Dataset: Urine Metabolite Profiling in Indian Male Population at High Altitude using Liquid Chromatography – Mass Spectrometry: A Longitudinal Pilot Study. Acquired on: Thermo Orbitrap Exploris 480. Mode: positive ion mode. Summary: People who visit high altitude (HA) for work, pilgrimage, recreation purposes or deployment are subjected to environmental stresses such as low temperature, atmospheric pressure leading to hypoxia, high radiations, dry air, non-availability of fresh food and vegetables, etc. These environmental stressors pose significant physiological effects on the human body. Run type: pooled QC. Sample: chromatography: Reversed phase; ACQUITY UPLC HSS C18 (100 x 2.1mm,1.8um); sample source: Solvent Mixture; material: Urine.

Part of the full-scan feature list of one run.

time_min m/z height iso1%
7.67 393.1916 7.8e6 -
7.67 301.2124 5.9e6 19
7.67 464.2498 4.1e6 27
7.67 479.2764 3.6e6 -
7.67 528.2811 2.8e6 -
7.67 375.1808 2.8e6 -
7.67 456.2600 2.5e6 -
7.67 161.0963 2.3e6 -
7.67 458.2394 2.2e6 -
7.69 294.0548 5.1e6 -
7.71 414.2495 8.8e6 -
7.71 252.1598 6.5e6 -
7.71 437.2155 5.7e6 -
7.71 551.3185 5.1e6 29
7.71 534.3281 3.7e6 -
7.71 221.1903 3.4e6 -
7.71 462.2705 2.8e6 -
7.71 147.1170 2.0e6 -
7.72 318.3007 1.1e7 19
7.72 230.2482 9.2e6 -
7.72 438.2705 6.1e6 -
7.72 378.2282 3.1e6 -
7.72 374.2544 2.3e6 -
7.74 586.3594 9.2e6 33
7.74 629.3650 4.7e6 -
7.74 569.3330 3.3e6 -
7.74 377.1896 2.7e6 -
7.74 316.2123 2.7e6 -
7.74 466.2655 2.5e6 -
7.76 370.2054 3.0e6 -
7.76 354.2645 2.8e6 -
7.76 334.1689 2.4e6 -
7.76 357.2791 2.3e6 -
7.76 516.2810 2.0e6 -
7.77 386.2909 6.0e6 -
7.77 380.1898 5.8e6 -
7.77 380.1170 3.5e6 21
7.77 398.2004 3.2e6 22
7.77 450.2707 2.5e6 -
7.77 420.1824 2.4e6 -
